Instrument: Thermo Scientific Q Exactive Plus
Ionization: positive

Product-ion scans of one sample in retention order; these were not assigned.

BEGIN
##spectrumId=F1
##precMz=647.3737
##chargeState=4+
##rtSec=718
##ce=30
# mass|Height
184.044|31
184.546|7
190.120|4
193.050|29
194.053|3
198.089|3
199.125|12
206.058|100
206.559|27
207.062|6
219.066|3
221.139|19
221.640|3
229.652|4
237.076|15
243.152|6
265.165|5
272.097|3
281.102|10
283.175|5
325.129|8
369.155|4
385.092|19
386.096|4
429.119|13
430.121|3
473.146|10
517.171|5
END

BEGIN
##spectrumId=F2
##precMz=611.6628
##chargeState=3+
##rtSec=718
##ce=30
# mass|Height
131.070|4
133.086|42
134.089|3
146.094|4
149.024|11
155.099|3
162.031|9
175.096|4
177.112|21
184.044|29
184.546|5
193.050|22
199.126|5
206.058|100
206.559|24
207.061|4
221.139|9
237.076|7
243.152|3
272.097|3
281.102|6
325.129|4
369.155|3
385.092|14
386.097|3
429.118|9
473.145|8
517.171|3
END

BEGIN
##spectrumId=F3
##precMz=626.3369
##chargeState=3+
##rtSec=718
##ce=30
# mass|Height
131.070|5
133.086|51
146.094|5
149.024|17
155.099|5
162.031|12
168.107|4
175.096|4
177.112|29
184.044|36
184.546|6
190.120|4
193.050|26
199.125|8
206.058|100
206.559|22
207.063|4
221.138|13
237.076|12
243.151|5
265.164|4
272.097|4
281.102|8
325.128|7
369.154|4
385.092|18
429.118|10
473.145|9
END

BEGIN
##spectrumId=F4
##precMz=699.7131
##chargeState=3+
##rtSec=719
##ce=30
# mass|Height
146.094|11
149.023|24
155.099|6
162.031|15
168.107|8
175.097|7
176.075|5
177.112|40
184.044|31
184.546|8
193.050|45
194.053|5
199.125|10
206.058|100
206.559|19
207.063|6
221.138|17
237.076|25
243.152|6
265.164|6
281.102|17
325.128|13
369.154|7
385.092|22
386.096|5
429.118|16
430.121|5
473.145|11
END

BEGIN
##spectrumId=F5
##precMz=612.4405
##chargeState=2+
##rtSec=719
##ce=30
# mass|Height
87.044|37
88.023|13
89.060|100
101.060|14
102.068|15
103.039|16
110.036|46
110.538|7
117.091|8
124.081|15
131.070|8
133.086|72
149.023|19
155.099|8
162.031|12
177.112|29
184.044|33
184.546|8
193.050|30
199.125|6
206.058|79
206.559|23
207.063|6
221.138|13
237.076|12
281.102|8
325.129|6
385.090|12
END

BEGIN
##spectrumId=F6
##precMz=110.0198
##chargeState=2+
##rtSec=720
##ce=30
# mass|Height
50.794|31
54.748|31
68.716|100
68.719|44
75.120|31
77.867|28
80.918|32
97.423|54
101.995|31
126.357|32
129.410|30
167.685|32
END

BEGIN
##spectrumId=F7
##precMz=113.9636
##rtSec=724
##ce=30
# mass|Height
52.097|84
53.740|88
91.908|89
104.001|100
END

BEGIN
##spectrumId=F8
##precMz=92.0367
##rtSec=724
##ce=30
# mass|Height
52.019|45
59.931|34
89.002|100
90.001|11
END

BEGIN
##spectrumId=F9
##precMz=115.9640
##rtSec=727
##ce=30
# mass|Height
55.970|28
63.052|29
68.723|100
76.185|31
86.878|27
97.424|67
END

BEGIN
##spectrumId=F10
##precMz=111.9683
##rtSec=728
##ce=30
# mass|Height
51.098|14
68.049|100
68.609|14
97.423|41
97.428|21
END

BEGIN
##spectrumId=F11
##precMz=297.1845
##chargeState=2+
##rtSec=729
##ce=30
# mass|Height
55.055|9
60.081|23
67.055|26
69.070|16
79.055|16
81.070|31
83.086|8
85.029|100
88.039|15
91.054|15
93.070|20
95.085|28
105.070|15
107.085|11
109.101|13
119.085|14
121.101|13
131.085|7
133.101|7
144.102|14
147.589|8
162.113|15
167.604|7
194.627|10
201.636|10
236.675|17
256.155|11
297.185|11
END

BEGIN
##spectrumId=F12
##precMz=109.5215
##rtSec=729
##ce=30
# mass|Height
59.579|98
82.076|100
85.112|100
END

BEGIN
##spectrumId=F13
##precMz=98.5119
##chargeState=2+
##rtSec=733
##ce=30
# mass|Height
53.753|6
55.935|16
56.045|6
56.943|72
57.935|53
62.452|8
69.634|13
72.938|100
73.436|6
75.497|6
79.055|18
81.070|52
87.004|75
88.004|16
90.948|28
96.009|9
97.010|11
98.512|16
108.959|9
113.964|51
115.965|8
116.972|9
126.874|7
131.974|32
132.853|9
133.344|7
END

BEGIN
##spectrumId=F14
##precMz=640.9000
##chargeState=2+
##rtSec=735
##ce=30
# mass|Height
89.060|31
101.060|8
110.036|13
133.086|23
149.023|9
177.112|9
184.044|7
193.050|12
206.058|17
302.079|21
337.253|7
355.263|100
356.267|27
373.274|44
374.277|13
407.167|11
409.182|38
410.186|12
427.193|28
428.197|8
445.203|15
463.214|8
835.480|14
836.484|9
853.492|17
854.495|12
871.501|27
872.505|18
END

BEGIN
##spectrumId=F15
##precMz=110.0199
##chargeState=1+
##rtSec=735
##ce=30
# mass|Height
50.864|34
60.672|33
68.713|100
68.717|46
70.033|33
87.213|36
97.426|48
END

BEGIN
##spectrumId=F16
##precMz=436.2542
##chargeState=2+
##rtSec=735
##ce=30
# mass|Height
95.085|4
107.086|3
147.117|6
159.117|5
161.132|4
199.148|4
206.058|5
213.163|5
245.153|4
337.252|3
355.263|100
356.267|26
373.272|7
382.223|5
389.156|4
391.230|4
391.732|3
400.234|5
407.166|10
409.183|33
410.187|8
427.192|23
428.196|4
445.204|16
463.215|23
464.218|5
481.227|9
499.236|3
END

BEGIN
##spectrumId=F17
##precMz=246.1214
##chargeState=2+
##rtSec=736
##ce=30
# mass|Height
55.055|7
68.185|9
81.070|13
83.086|11
91.054|6
93.070|12
95.086|22
105.070|13
107.086|14
109.101|8
119.085|8
144.094|6
147.117|8
159.117|7
179.559|23
186.566|8
191.067|7
193.574|17
205.082|7
206.583|10
225.608|15
234.614|100
235.115|27
235.614|6
243.619|27
244.121|8
246.121|43
321.116|6
END

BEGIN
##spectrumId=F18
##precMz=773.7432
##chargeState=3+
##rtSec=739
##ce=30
# mass|Height
177.112|33
184.044|18
193.050|88
194.053|8
199.126|8
206.058|55
206.560|17
221.139|17
237.076|38
251.665|8
280.066|9
281.102|16
302.079|100
302.581|35
325.129|8
385.093|29
398.100|8
429.118|19
577.135|23
621.161|26
622.166|9
665.186|11
762.063|8
762.734|8
768.078|8
768.404|11
768.738|9
773.746|16
END

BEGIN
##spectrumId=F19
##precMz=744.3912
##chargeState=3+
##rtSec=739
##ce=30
# mass|Height
162.031|7
177.112|30
184.044|26
193.050|93
194.053|8
199.125|6
206.058|58
206.560|14
219.066|6
221.139|13
237.076|41
280.066|14
281.102|14
302.079|100
302.581|32
303.083|6
325.128|8
385.092|33
386.096|6
398.101|6
429.119|18
473.146|7
577.134|19
621.161|20
622.163|6
665.189|8
738.720|6
744.396|7
END

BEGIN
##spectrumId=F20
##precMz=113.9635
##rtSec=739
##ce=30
# mass|Height
63.527|100
68.235|94
END

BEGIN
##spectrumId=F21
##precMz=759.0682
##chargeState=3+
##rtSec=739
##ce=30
# mass|Height
177.112|39
184.044|24
193.049|77
194.053|9
199.125|10
206.058|60
206.559|15
221.138|20
229.652|8
237.076|34
280.065|10
281.102|16
302.079|100
302.580|34
303.081|11
325.128|9
385.092|24
386.095|7
398.099|13
398.602|7
429.117|16
473.142|7
577.134|18
621.160|17
665.187|9
747.725|8
753.726|9
759.075|7
END

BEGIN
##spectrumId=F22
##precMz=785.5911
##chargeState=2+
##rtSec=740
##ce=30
# mass|Height
121.101|3
133.086|4
133.101|2
135.117|4
147.117|3
149.024|2
149.133|3
161.133|5
175.148|4
181.122|2
189.164|3
193.050|4
195.138|3
201.164|4
206.058|3
215.180|5
221.155|2
229.195|2
243.211|3
247.169|3
275.201|3
302.079|2
321.258|3
339.269|7
357.279|100
358.282|17
375.289|9
411.198|2
END

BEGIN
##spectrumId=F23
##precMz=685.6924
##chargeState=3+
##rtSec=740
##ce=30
# mass|Height
149.024|31
162.031|5
177.112|23
184.044|17
184.547|4
193.050|58
194.053|6
199.125|5
206.058|49
206.559|13
219.065|4
221.139|8
237.076|21
280.066|13
281.102|10
302.079|100
302.581|35
303.082|8
325.129|5
385.092|20
386.095|4
398.100|5
429.119|11
473.146|4
577.134|11
578.138|4
621.160|9
665.186|4
END

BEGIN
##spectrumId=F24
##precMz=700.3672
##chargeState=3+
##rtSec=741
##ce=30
# mass|Height
146.094|7
149.024|48
162.031|8
177.112|34
184.045|23
193.050|83
194.053|8
199.125|8
206.058|55
206.559|15
221.139|13
237.076|77
238.079|8
280.065|9
281.102|12
302.079|100
302.581|40
303.083|11
325.129|7
385.092|28
386.094|6
398.101|12
429.118|27
473.145|17
577.135|14
621.160|19
665.188|28
666.191|10
END

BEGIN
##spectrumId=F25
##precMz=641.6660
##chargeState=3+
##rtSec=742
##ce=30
# mass|Height
133.086|41
149.023|20
162.031|4
177.112|18
184.044|14
184.546|3
193.050|33
199.125|4
206.058|44
206.559|10
221.138|8
237.076|11
258.053|4
280.066|12
281.102|8
289.071|3
302.079|100
302.580|31
303.081|7
325.128|5
385.092|13
398.101|4
429.117|7
539.729|4
561.742|4
577.134|9
621.163|5
665.185|5
END

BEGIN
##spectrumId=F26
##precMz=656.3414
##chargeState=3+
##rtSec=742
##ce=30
# mass|Height
149.023|31
162.031|6
175.097|4
177.112|25
184.044|18
184.546|4
193.050|53
194.053|6
199.125|6
206.058|51
206.559|12
219.065|5
221.138|11
229.652|4
237.076|20
280.066|10
281.102|11
302.079|100
302.580|33
303.082|7
325.128|6
385.092|19
398.100|8
399.106|5
429.118|10
577.134|11
621.161|7
665.187|5
END

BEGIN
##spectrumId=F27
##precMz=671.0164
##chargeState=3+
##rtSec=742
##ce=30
# mass|Height
146.094|5
149.023|36
162.031|8
175.097|6
177.112|30
184.044|26
193.049|62
194.053|7
199.125|5
206.057|66
206.559|17
207.064|7
221.139|14
237.076|20
280.066|8
281.102|13
302.079|100
302.580|33
303.083|7
325.128|8
385.091|24
398.100|11
398.601|6
399.108|12
429.118|14
473.146|6
577.133|13
621.159|6
END

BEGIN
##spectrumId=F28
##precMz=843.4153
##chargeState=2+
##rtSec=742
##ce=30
# mass|Height
133.086|79
149.023|80
177.112|33
184.044|17
193.049|100
194.053|10
206.057|42
206.559|8
221.139|13
237.076|40
280.066|12
281.102|13
302.079|87
302.580|29
385.092|29
429.118|18
577.134|32
578.138|9
621.160|51
622.163|14
665.186|17
709.213|12
825.898|9
826.398|14
834.903|14
835.406|16
843.415|25
1048.646|10
END

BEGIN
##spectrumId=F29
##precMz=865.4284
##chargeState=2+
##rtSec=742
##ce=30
# mass|Height
131.070|7
133.086|76
149.023|69
177.112|30
184.044|16
193.049|86
206.057|44
206.559|10
221.138|13
237.076|34
280.065|10
281.102|13
302.079|100
302.580|29
325.128|7
385.092|24
429.118|16
577.134|32
578.139|9
621.160|45
622.164|11
665.187|19
709.213|10
848.408|11
856.917|16
857.416|19
865.430|36
1092.673|9
END

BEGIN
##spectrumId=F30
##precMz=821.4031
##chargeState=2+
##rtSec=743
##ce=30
# mass|Height
117.091|9
133.086|79
149.023|64
177.112|31
184.044|17
193.049|83
194.053|8
206.057|42
206.559|9
221.138|10
237.076|30
280.065|11
281.101|13
302.079|100
302.580|31
385.092|24
429.118|14
577.134|28
578.137|7
621.160|40
622.163|9
665.186|17
709.213|10
803.884|9
804.386|8
812.890|15
813.391|11
821.403|25
END
